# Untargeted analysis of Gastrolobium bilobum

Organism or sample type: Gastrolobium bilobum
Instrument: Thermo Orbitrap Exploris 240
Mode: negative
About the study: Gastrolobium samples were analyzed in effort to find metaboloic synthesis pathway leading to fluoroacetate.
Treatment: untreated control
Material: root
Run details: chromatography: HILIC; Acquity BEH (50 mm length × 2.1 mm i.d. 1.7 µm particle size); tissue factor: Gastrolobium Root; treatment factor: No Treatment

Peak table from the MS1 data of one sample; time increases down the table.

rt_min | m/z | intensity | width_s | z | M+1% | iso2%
0.16 | 453.2490 | 5.6e4 | 1 | - | - | -
0.16 | 669.4325 | 5.2e4 | 1 | - | - | -
0.16 | 547.3147 | 5.1e4 | 1 | - | - | -
0.16 | 157.9313 | 5.0e4 | 5 | - | - | -
0.16 | 274.8903 | 4.9e4 | 10 | - | - | -
0.16 | 475.2658 | 4.6e4 | 1 | - | - | -
0.16 | 367.9066 | 4.4e4 | 2 | - | - | -
0.16 | 363.2002 | 4.4e4 | 1 | - | - | -
0.16 | 194.9058 | 5.2e5 | 2 | - | - | -
0.16 | 417.2720 | 5.1e5 | 1 | 1 | 31 | -
0.16 | 233.9365 | 1.3e5 | 2 | - | - | -
0.16 | 148.0544 | 1.1e5 | 1 | - | - | -
0.16 | 551.3664 | 1.1e5 | 1 | - | - | -
0.16 | 475.3498 | 1.0e5 | 1 | - | - | -
0.16 | 148.0502 | 7.4e4 | 1 | - | - | -
0.16 | 575.3779 | 6.4e4 | 1 | - | - | -
0.16 | 635.4789 | 5.8e4 | 1 | - | - | -
0.16 | 564.3432 | 5.7e4 | 1 | - | - | -
0.16 | 458.2756 | 5.5e4 | 1 | - | - | -
0.16 | 115.0149 | 5.2e4 | 1 | - | - | -
0.16 | 353.2151 | 4.9e4 | 1 | - | - | -
0.16 | 191.0561 | 4.6e4 | 1 | - | - | -
0.16 | 603.3771 | 4.2e5 | 1 | 1 | 36 | -
0.16 | 583.3861 | 3.8e5 | 1 | 1 | 39 | -
0.16 | 511.1571 | 2.8e5 | 1 | 1 | 16 | -
0.16 | 299.9192 | 2.6e5 | 1 | 1 | 17 | -
0.16 | 359.1939 | 2.5e5 | 1 | - | - | -
0.16 | 117.0193 | 2.0e5 | 2 | - | - | -
0.16 | 495.3693 | 1.7e5 | 1 | 1 | 38 | -
0.16 | 98.9392 | 1.1e5 | 3 | - | - | -
0.16 | 432.3330 | 1.0e5 | 1 | - | - | -
0.16 | 346.1774 | 9.1e4 | 1 | - | - | -
0.16 | 657.0250 | 8.8e4 | 1 | - | - | -
0.16 | 430.2446 | 8.1e4 | 1 | - | - | -
0.16 | 63.0440 | 8.0e4 | 1 | - | - | -
0.16 | 219.9500 | 7.8e4 | 1 | - | - | -
0.16 | 263.1653 | 6.9e4 | 1 | - | - | -
0.16 | 285.1167 | 6.8e4 | 2 | - | - | -
0.16 | 540.2713 | 6.4e4 | 1 | - | - | -
0.16 | 264.1604 | 6.3e4 | 1 | - | - | -
0.16 | 133.0142 | 5.6e4 | 3 | - | - | -
0.17 | 373.2749 | 4.4e5 | 1 | 1 | 26 | -
0.17 | 382.3327 | 3.3e5 | 1 | - | - | -
0.17 | 325.1843 | 3.0e5 | 1 | 1 | 20 | -
0.17 | 412.1925 | 2.9e5 | 1 | 1 | 27 | -
0.17 | 128.9596 | 2.9e5 | 3 | - | - | -
0.17 | 297.1530 | 2.9e5 | 1 | - | - | -
0.17 | 80.9748 | 2.5e5 | 1 | - | - | -
0.17 | 195.1391 | 1.9e5 | 1 | - | - | -
0.17 | 580.3394 | 1.8e5 | 1 | 1 | 38 | -
0.17 | 447.2825 | 1.7e5 | 1 | 1 | 23 | -
0.17 | 395.2439 | 1.6e5 | 1 | 1 | 28 | -
0.17 | 528.0876 | 1.6e5 | 1 | - | - | -
0.17 | 283.2643 | 1.5e5 | 1 | - | - | -
0.17 | 530.0858 | 1.5e5 | 1 | - | - | -
0.17 | 63.9926 | 1.5e5 | 1 | - | - | -
0.17 | 277.1844 | 1.4e5 | 1 | - | - | -
0.17 | 216.0878 | 1.4e5 | 1 | - | - | -
0.17 | 605.3876 | 1.4e5 | 1 | - | - | -
0.17 | 435.0823 | 1.2e5 | 1 | 1 | 26 | -
0.17 | 115.9207 | 1.2e5 | 4 | - | - | -
0.17 | 291.1999 | 1.2e5 | 1 | - | - | -
0.17 | 384.1653 | 1.1e5 | 1 | - | - | -
0.17 | 477.2541 | 1.1e5 | 1 | - | - | -
0.17 | 265.1480 | 1.1e5 | 1 | - | - | -
0.17 | 99.9258 | 1.0e5 | 1 | - | - | -
0.17 | 372.3041 | 1.0e5 | 1 | - | - | -
0.17 | 556.4580 | 1.0e5 | 1 | - | - | -
0.17 | 82.9719 | 1.0e5 | 1 | - | - | -
0.17 | 393.1966 | 1.0e5 | 1 | - | - | -
0.17 | 564.3622 | 9.5e4 | 1 | - | - | -
0.17 | 269.1312 | 9.5e4 | 1 | 1 | 30 | -
0.17 | 437.2555 | 9.4e4 | 1 | - | - | -
0.17 | 338.1610 | 9.0e4 | 1 | - | - | -
0.17 | 171.0663 | 8.1e4 | 2 | - | - | -
0.17 | 353.2003 | 7.7e4 | 1 | - | - | -
0.17 | 537.2936 | 7.2e4 | 1 | - | - | -
0.17 | 305.2155 | 7.1e4 | 1 | - | - | -
0.17 | 117.9287 | 7.0e4 | 2 | - | - | -
0.17 | 281.9500 | 6.4e4 | 2 | - | - | -
0.17 | 371.2591 | 5.6e4 | 1 | - | - | -
0.17 | 444.0384 | 4.9e4 | 1 | - | - | -
0.17 | 517.2994 | 4.8e4 | 1 | - | - | -
0.17 | 442.0229 | 4.5e4 | 1 | - | - | -
0.17 | 223.1340 | 4.6e5 | 1 | 1 | 11 | -
0.17 | 291.1351 | 4.0e5 | 1 | - | - | -
0.17 | 536.9871 | 3.4e5 | 1 | 1 | 22 | 74
0.17 | 403.3067 | 2.6e5 | 1 | 1 | 20 | -
0.17 | 383.1905 | 2.3e5 | 1 | 1 | 29 | -
0.17 | 189.9316 | 1.9e5 | 3 | - | - | -
0.17 | 379.1949 | 1.5e5 | 1 | - | - | -
0.17 | 534.9896 | 1.4e5 | 1 | - | - | -
0.17 | 596.3341 | 1.2e5 | 1 | - | - | -
0.17 | 445.3283 | 1.1e5 | 1 | - | - | -
0.17 | 211.1340 | 1.1e5 | 1 | - | - | -
0.17 | 503.0664 | 1.1e5 | 1 | - | - | -
0.17 | 317.1396 | 1.0e5 | 1 | - | - | -
0.17 | 677.4206 | 1.0e5 | 1 | - | - | -
0.17 | 399.3228 | 9.9e4 | 1 | - | - | -
0.17 | 60.7801 | 9.8e4 | 1 | - | - | -
0.17 | 194.0823 | 9.3e4 | 1 | - | - | -
0.17 | 165.0190 | 9.2e4 | 2 | - | - | -
0.17 | 78.9189 | 9.0e4 | 1 | - | - | -
0.17 | 62.9854 | 7.6e4 | 1 | - | - | -
0.17 | 145.9418 | 6.9e4 | 2 | - | - | -
0.17 | 501.0686 | 6.7e4 | 1 | - | - | -
0.17 | 271.0824 | 5.9e4 | 1 | - | - | -
0.17 | 409.2230 | 5.6e4 | 1 | - | - | -
0.17 | 187.0977 | 5.4e4 | 1 | - | - | -
0.17 | 103.0037 | 5.3e4 | 2 | - | - | -
0.17 | 582.0294 | 5.0e4 | 1 | - | - | -
0.17 | 285.0649 | 4.5e4 | 1 | - | - | -
0.17 | 108.9356 | 4.2e4 | 1 | - | - | -
0.17 | 547.3824 | 3.1e5 | 1 | - | - | -
0.17 | 277.1446 | 2.2e5 | 1 | - | - | -
0.17 | 355.1585 | 2.0e5 | 1 | - | - | -
0.17 | 393.2776 | 1.9e5 | 1 | 1 | 24 | 24
0.17 | 623.3986 | 1.8e5 | 1 | - | - | -
0.17 | 285.9086 | 1.8e5 | 2 | - | - | -
0.17 | 294.1348 | 1.4e5 | 1 | - | - | -
0.17 | 410.2913 | 1.4e5 | 1 | - | - | -
0.17 | 351.9855 | 9.9e4 | 1 | - | - | -
0.17 | 562.0077 | 8.6e4 | 1 | - | - | -
0.17 | 396.3117 | 7.9e4 | 1 | - | - | -
0.17 | 446.2223 | 7.9e4 | 1 | - | - | -
0.17 | 177.0918 | 7.6e4 | 1 | - | - | -
0.17 | 115.0037 | 7.3e4 | 1 | - | - | -
0.17 | 129.0194 | 6.4e4 | 1 | - | - | -
0.17 | 461.3240 | 6.4e4 | 1 | - | - | -
0.17 | 158.9754 | 6.2e4 | 1 | - | - | -
0.17 | 359.1712 | 5.7e4 | 1 | - | - | -
0.17 | 297.2437 | 5.5e4 | 1 | - | - | -
0.17 | 118.9242 | 5.4e4 | 2 | - | - | -
0.17 | 330.1711 | 4.7e4 | 1 | - | - | -
0.17 | 404.2939 | 5.0e5 | 1 | 1 | 17 | 27
0.17 | 395.2914 | 4.4e5 | 1 | 1 | 23 | -
0.17 | 428.0043 | 4.1e5 | 1 | - | - | -
0.17 | 583.3594 | 3.8e5 | 1 | 1 | 22 | 30
0.17 | 398.3277 | 3.6e5 | 1 | - | - | -
0.17 | 433.2842 | 3.6e5 | 1 | 1 | 21 | -
0.17 | 430.3176 | 2.5e5 | 2 | - | - | -
0.17 | 349.9882 | 2.3e5 | 1 | - | - | -
0.17 | 289.1083 | 2.0e5 | 1 | - | - | -
0.17 | 355.1760 | 1.8e5 | 1 | - | - | -
0.17 | 427.2812 | 1.8e5 | 1 | 1 | 27 | -
0.17 | 413.3020 | 1.7e5 | 1 | 1 | 21 | -
0.17 | 280.1191 | 1.7e5 | 1 | - | - | -
0.17 | 564.0062 | 1.6e5 | 1 | 1 | 30 | 58
0.17 | 331.1222 | 1.4e5 | 1 | - | - | -
0.17 | 489.3035 | 1.3e5 | 1 | - | - | -
0.17 | 460.0330 | 1.2e5 | 2 | - | - | -
0.17 | 377.1967 | 1.2e5 | 1 | - | - | -
0.17 | 685.2603 | 9.7e4 | 1 | - | - | -
0.17 | 188.9418 | 8.5e4 | 3 | - | - | -
0.17 | 441.2977 | 7.8e4 | 1 | - | - | -
0.17 | 341.1967 | 5.4e4 | 1 | - | - | -
0.17 | 327.1633 | 4.9e4 | 1 | - | - | -
0.17 | 419.2037 | 4.9e4 | 1 | - | - | -
0.17 | 504.2930 | 4.3e4 | 1 | - | - | -
0.17 | 444.2819 | 4.2e4 | 1 | - | - | -
0.18 | 388.2990 | 5.2e5 | 1 | 1 | 28 | 36
0.18 | 465.2929 | 5.1e5 | 1 | 1 | 23 | -
0.18 | 425.2538 | 4.2e5 | 1 | 1 | 22 | 28
0.18 | 211.0976 | 3.0e5 | 1 | - | - | -
0.18 | 259.9549 | 2.8e5 | 1 | - | - | -
0.18 | 610.3779 | 2.7e5 | 1 | 1 | 33 | -
0.18 | 331.1992 | 2.1e5 | 1 | - | - | -
0.18 | 152.0354 | 2.0e5 | 1 | - | - | -
0.18 | 325.1660 | 1.8e5 | 1 | - | - | -
0.18 | 415.2843 | 1.4e5 | 1 | - | - | -
0.18 | 57.9757 | 1.1e5 | 2 | - | - | -
0.18 | 613.3694 | 9.7e4 | 1 | - | - | -
0.18 | 277.1766 | 9.7e4 | 1 | - | - | -
0.18 | 280.1555 | 9.6e4 | 1 | - | - | -
0.18 | 565.3568 | 8.9e4 | 1 | - | - | -
0.18 | 308.1506 | 6.7e4 | 1 | - | - | -
0.18 | 195.1026 | 6.6e4 | 1 | - | - | -
0.18 | 503.2697 | 5.9e4 | 1 | - | - | -
0.18 | 386.2834 | 5.8e4 | 1 | - | - | -
0.18 | 186.9342 | 5.4e4 | 3 | - | - | -
0.18 | 323.2229 | 4.9e4 | 1 | - | - | -
0.18 | 261.9506 | 4.3e4 | 1 | - | - | -
0.18 | 389.2693 | 3.7e5 | 1 | 1 | 23 | -
0.18 | 299.2592 | 3.5e5 | 1 | 1 | 18 | -
0.18 | 482.2834 | 3.3e5 | 1 | - | - | -
0.18 | 455.2641 | 3.0e5 | 1 | 1 | 18 | 54
0.18 | 432.2711 | 1.6e5 | 1 | - | - | -
0.18 | 384.2152 | 1.6e5 | 1 | - | - | -
0.18 | 273.1205 | 1.3e5 | 1 | - | - | -
0.18 | 458.2877 | 1.3e5 | 1 | - | - | -
0.18 | 403.2817 | 1.2e5 | 1 | - | - | -
0.18 | 297.0772 | 9.4e4 | 1 | - | - | -
0.18 | 459.2027 | 8.9e4 | 1 | - | - | -
0.18 | 439.3066 | 6.8e4 | 1 | - | - | -
0.18 | 230.0281 | 6.7e4 | 1 | - | - | -
0.18 | 387.2508 | 6.3e4 | 1 | - | - | -
0.18 | 371.1709 | 6.1e4 | 2 | - | - | -
0.18 | 411.2867 | 6.1e4 | 1 | - | - | -
0.18 | 400.2089 | 4.7e4 | 1 | - | - | -
0.18 | 412.3069 | 4.8e5 | 1 | - | - | -
0.18 | 429.2967 | 4.6e5 | 1 | 1 | 24 | -
0.18 | 473.2827 | 3.6e5 | 1 | 1 | 43 | -
0.18 | 428.3017 | 2.7e5 | 1 | - | - | -
0.18 | 445.2921 | 2.6e5 | 1 | 1 | 16 | -
0.18 | 200.9863 | 2.3e5 | 1 | - | - | -
0.18 | 612.0396 | 1.8e5 | 2 | - | - | -
0.18 | 165.0306 | 1.7e5 | 1 | - | - | -
0.18 | 188.9863 | 1.7e5 | 1 | - | - | -
0.18 | 293.1509 | 1.6e5 | 1 | - | - | -
0.18 | 281.1395 | 1.6e5 | 1 | - | - | -
0.18 | 385.2347 | 1.4e5 | 1 | - | - | -
0.18 | 332.9980 | 1.3e5 | 1 | - | - | -
0.18 | 404.2409 | 1.3e5 | 1 | - | - | -
0.18 | 220.0978 | 1.3e5 | 1 | - | - | -
0.18 | 169.8340 | 1.1e5 | 1 | - | - | -
0.18 | 309.2071 | 9.0e4 | 1 | - | - | -
0.18 | 249.1498 | 7.5e4 | 0 | - | - | -
0.18 | 341.1606 | 7.0e4 | 1 | - | - | -
0.18 | 582.3474 | 6.8e4 | 1 | - | - | -
0.18 | 167.8367 | 6.5e4 | 5 | - | - | -
0.18 | 249.9424 | 6.1e4 | 3 | - | - | -
0.18 | 307.1553 | 6.0e4 | 1 | - | - | -
0.18 | 361.2095 | 5.7e4 | 1 | - | - | -
0.18 | 297.1708 | 5.1e4 | 1 | - | - | -
0.18 | 297.2073 | 4.9e4 | 1 | - | - | -
0.18 | 303.1454 | 4.9e4 | 2 | - | - | -
0.18 | 135.9710 | 4.8e4 | 2 | - | - | -
0.18 | 468.2595 | 4.8e4 | 1 | - | - | -
0.18 | 251.1290 | 4.6e4 | 2 | - | - | -
0.18 | 360.0170 | 4.6e5 | 1 | - | - | -
0.18 | 394.2194 | 3.5e5 | 1 | 1 | 19 | -
0.18 | 424.2283 | 3.0e5 | 1 | - | - | -
0.18 | 501.2690 | 2.8e5 | 1 | 1 | 34 | -
0.18 | 295.1554 | 1.9e5 | 1 | - | - | -
0.18 | 238.0721 | 1.5e5 | 1 | - | - | -
0.18 | 407.2382 | 1.4e5 | 1 | - | - | -
0.18 | 629.0295 | 1.3e5 | 1 | - | - | -
0.18 | 385.2959 | 1.1e5 | 1 | - | - | -
0.18 | 407.2521 | 1.1e5 | 1 | - | - | -
0.18 | 271.2278 | 1.0e5 | 1 | - | - | -
0.18 | 376.1877 | 1.0e5 | 1 | - | - | -
0.18 | 397.2098 | 9.9e4 | 1 | - | - | -
0.18 | 283.1914 | 9.3e4 | 1 | - | - | -
0.18 | 325.2021 | 8.1e4 | 2 | - | - | -
0.18 | 518.2584 | 8.0e4 | 1 | - | - | -
0.18 | 602.0112 | 5.9e4 | 1 | - | - | -
0.18 | 210.0772 | 5.8e4 | 1 | - | - | -
0.18 | 401.2674 | 5.4e4 | 2 | - | - | -
0.18 | 377.2296 | 3.6e5 | 1 | 1 | 20 | -
0.18 | 430.2270 | 3.4e5 | 1 | 1 | 28 | -
0.18 | 240.1606 | 2.8e5 | 1 | - | - | -
0.18 | 182.0458 | 1.6e5 | 1 | - | - | -
0.18 | 330.0066 | 1.5e5 | 1 | - | - | -
0.18 | 403.2082 | 1.3e5 | 1 | - | - | -
0.18 | 411.0142 | 1.1e5 | 1 | - | - | -
0.18 | 554.0342 | 1.1e5 | 1 | - | - | -
0.18 | 401.2294 | 9.2e4 | 1 | - | - | -
0.18 | 343.0266 | 8.8e4 | 1 | - | - | -
0.18 | 225.0769 | 6.1e4 | 1 | - | - | -
0.18 | 391.2006 | 5.4e4 | 1 | - | - | -
0.18 | 405.2052 | 5.2e4 | 1 | - | - | -
0.18 | 225.1497 | 5.1e4 | 2 | - | - | -
0.18 | 213.0154 | 4.3e4 | 3 | - | - | -
0.18 | 262.9760 | 4.3e4 | 4 | - | - | -
0.19 | 421.1558 | 5.0e5 | 1 | 1 | 18 | 37
0.19 | 433.3283 | 3.3e5 | 1 | 1 | 21 | -
0.19 | 418.2198 | 2.8e5 | 1 | 1 | 25 | -
0.19 | 121.0295 | 2.5e5 | 1 | - | - | -
0.19 | 154.9986 | 1.8e5 | 1 | - | - | -
0.19 | 449.2791 | 1.6e5 | 1 | 1 | 35 | -
0.19 | 499.1711 | 1.2e5 | 1 | - | - | -
0.19 | 432.3335 | 1.2e5 | 1 | - | - | -
0.19 | 537.0440 | 1.2e5 | 1 | - | - | -
0.19 | 424.2047 | 9.2e4 | 1 | - | - | -
0.19 | 449.3236 | 8.9e4 | 1 | - | - | -
0.19 | 169.0506 | 8.0e4 | 1 | - | - | -
0.19 | 255.1602 | 7.9e4 | 1 | - | - | -
0.19 | 406.3094 | 7.5e4 | 1 | - | - | -
0.19 | 492.2925 | 6.5e4 | 1 | - | - | -
0.19 | 313.0162 | 6.3e4 | 1 | - | - | -
0.19 | 434.2146 | 6.2e4 | 2 | - | - | -
0.19 | 330.0620 | 6.1e4 | 1 | - | - | -
0.19 | 179.0098 | 6.0e4 | 1 | - | - | -
0.19 | 163.0401 | 5.7e4 | 1 | - | - | -
0.19 | 247.1187 | 5.5e4 | 1 | - | - | -
0.19 | 303.1313 | 5.1e4 | 1 | - | - | -
0.19 | 200.1041 | 5.3e5 | 1 | - | - | -
0.19 | 310.1541 | 3.9e5 | 1 | - | - | -
0.19 | 299.1501 | 3.0e5 | 1 | 1 | 13 | -
0.19 | 209.1547 | 2.7e5 | 1 | - | - | -
0.19 | 416.3385 | 2.3e5 | 1 | 1 | 27 | -
0.19 | 151.0401 | 1.8e5 | 1 | - | - | -
0.19 | 353.1607 | 1.7e5 | 2 | - | - | -
0.19 | 388.1707 | 1.6e5 | 1 | - | - | -
0.19 | 241.0392 | 1.4e5 | 1 | - | - | -
0.19 | 312.1516 | 1.4e5 | 1 | - | - | -
0.19 | 528.3292 | 9.5e4 | 1 | - | - | -
0.19 | 420.2890 | 8.4e4 | 2 | - | - | -
0.19 | 552.2997 | 8.1e4 | 1 | - | - | -
0.19 | 350.1933 | 7.5e4 | 1 | - | - | -
0.19 | 410.1895 | 7.5e4 | 1 | - | - | -
0.19 | 464.1561 | 7.4e4 | 1 | - | - | -
0.19 | 245.0666 | 6.8e4 | 2 | - | - | -
0.19 | 203.1037 | 6.8e4 | 1 | - | - | -
0.19 | 259.1186 | 6.6e4 | 1 | - | - | -
0.19 | 536.3050 | 5.9e4 | 1 | - | - | -
0.19 | 479.0388 | 5.7e4 | 1 | - | - | -
0.19 | 519.3147 | 5.3e4 | 1 | - | - | -
0.19 | 333.2073 | 4.9e4 | 1 | - | - | -
0.19 | 447.3074 | 3.2e5 | 1 | 1 | 23 | -
0.19 | 99.0200 | 2.9e5 | 1 | - | - | -
0.19 | 495.2782 | 1.5e5 | 1 | - | - | -
0.19 | 427.2457 | 1.3e5 | 1 | - | - | -
0.19 | 356.1717 | 1.3e5 | 1 | - | - | -
0.19 | 478.2874 | 1.3e5 | 1 | - | - | -
0.19 | 241.1445 | 1.2e5 | 3 | - | - | -
0.19 | 447.1660 | 1.1e5 | 1 | - | - | -
0.19 | 287.0444 | 9.9e4 | 1 | - | - | -
0.19 | 209.0699 | 9.3e4 | 1 | - | - | -
0.19 | 316.1401 | 7.9e4 | 1 | - | - | -
0.19 | 321.1316 | 6.7e4 | 1 | - | - | -
0.19 | 407.1690 | 6.6e4 | 1 | - | - | -
0.19 | 414.0270 | 5.5e4 | 1 | - | - | -
0.19 | 176.0354 | 5.2e4 | 1 | - | - | -
0.19 | 254.1401 | 5.0e4 | 1 | - | - | -
0.19 | 171.8315 | 4.9e4 | 2 | - | - | -
0.19 | 394.1945 | 5.5e5 | 1 | 1 | 15 | -
0.19 | 466.1720 | 4.4e5 | 1 | 1 | 26 | -
0.19 | 377.2047 | 2.4e5 | 1 | - | - | -
0.19 | 448.2665 | 1.5e5 | 1 | - | - | -
0.19 | 463.3024 | 1.2e5 | 2 | - | - | -
0.19 | 446.3125 | 1.1e5 | 2 | - | - | -
0.19 | 287.0861 | 9.7e4 | 1 | - | - | -
0.19 | 445.1916 | 7.2e4 | 1 | - | - | -
0.19 | 327.2544 | 4.9e4 | 2 | - | - | -
0.19 | 527.2959 | 4.4e4 | 2 | - | - | -
0.20 | 483.1621 | 3.1e5 | 1 | 1 | 28 | -
0.20 | 584.0448 | 1.1e5 | 2 | - | - | -
0.20 | 456.1431 | 8.2e4 | 1 | - | - | -
0.20 | 567.0548 | 7.3e4 | 2 | - | - | -
0.20 | 233.1031 | 6.6e4 | 1 | - | - | -
0.20 | 439.1904 | 6.4e4 | 1 | - | - | -
0.20 | 485.1953 | 6.3e4 | 1 | - | - | -
0.20 | 229.1809 | 4.9e4 | 1 | - | - | -
0.20 | 313.2021 | 4.7e5 | 1 | 1 | 16 | -
0.20 | 187.0070 | 3.3e5 | 1 | - | - | -
0.20 | 303.1561 | 2.2e5 | 1 | - | - | -
0.20 | 453.2584 | 1.9e5 | 1 | - | - | -
0.20 | 321.2105 | 1.9e5 | 1 | - | - | -
0.20 | 395.2441 | 1.6e5 | 1 | - | - | -
0.20 | 458.2395 | 1.1e5 | 1 | - | - | -
0.20 | 382.1847 | 1.0e5 | 1 | - | - | -
0.20 | 195.0662 | 8.1e4 | 1 | - | - | -
0.20 | 285.0769 | 7.2e4 | 1 | - | - | -
0.20 | 304.1686 | 5.9e4 | 1 | - | - | -
0.20 | 296.2233 | 5.8e4 | 1 | - | - | -
0.20 | 333.1670 | 5.5e4 | 1 | - | - | -
0.20 | 262.1450 | 5.0e4 | 1 | - | - | -
0.20 | 299.0926 | 4.9e4 | 1 | - | - | -
0.20 | 183.0047 | 3.3e5 | 1 | - | - | -
0.20 | 135.9710 | 2.9e5 | 1 | - | - | -
0.20 | 331.1875 | 2.3e5 | 1 | 1 | 15 | -
0.20 | 378.2502 | 2.1e5 | 1 | - | - | -
0.20 | 307.1950 | 1.7e5 | 1 | - | - | -
0.20 | 500.0922 | 1.7e5 | 1 | 1 | 21 | 93
0.20 | 222.0772 | 1.6e5 | 1 | - | - | -
0.20 | 313.2385 | 1.6e5 | 2 | - | - | -
0.20 | 591.3472 | 1.6e5 | 1 | 1 | 34 | -
0.20 | 475.0712 | 1.0e5 | 1 | - | - | -
0.20 | 255.0663 | 7.2e4 | 1 | - | - | -
0.20 | 473.0737 | 6.3e4 | 1 | - | - | -
0.20 | 475.1982 | 6.0e4 | 2 | - | - | -
0.20 | 415.1794 | 5.3e4 | 1 | - | - | -
0.20 | 351.2315 | 5.3e4 | 1 | - | - | -
0.20 | 216.0990 | 5.2e5 | 1 | 1 | 7 | -
0.20 | 522.2757 | 4.9e5 | 1 | 1 | 31 | -
0.20 | 249.1496 | 4.8e5 | 1 | 1 | 15 | -
0.20 | 336.1163 | 3.8e5 | 1 | 1 | 12 | -
0.20 | 279.0946 | 3.5e5 | 1 | - | - | -
0.20 | 227.1289 | 2.2e5 | 1 | 1 | 20 | -
0.20 | 495.2567 | 1.3e5 | 1 | - | - | -
0.20 | 299.2227 | 1.2e5 | 1 | - | - | -
0.20 | 273.1206 | 1.1e5 | 1 | - | - | -
0.20 | 51.0315 | 1.0e5 | 1 | - | - | -
0.20 | 420.2354 | 8.1e4 | 1 | - | - | -
0.20 | 282.2076 | 7.9e4 | 1 | - | - | -
0.20 | 554.3152 | 7.8e4 | 2 | - | - | -
0.20 | 345.1319 | 7.6e4 | 1 | - | - | -
0.20 | 581.3189 | 5.0e4 | 1 | - | - | -
0.20 | 98.0248 | 4.9e4 | 1 | - | - | -
0.20 | 297.0409 | 4.5e4 | 1 | - | - | -
0.20 | 403.2305 | 4.3e4 | 1 | - | - | -
0.20 | 302.1974 | 4.2e4 | 1 | - | - | -
0.21 | 315.0319 | 2.5e5 | 1 | - | - | -
0.21 | 299.1865 | 2.3e5 | 1 | 1 | 17 | -
0.21 | 337.2053 | 1.8e5 | 1 | - | - | -
0.21 | 269.0263 | 1.5e5 | 1 | - | - | -
0.21 | 466.2268 | 1.4e5 | 1 | - | - | -
0.21 | 608.3374 | 1.2e5 | 1 | - | - | -
0.21 | 330.0919 | 1.1e5 | 1 | - | - | -
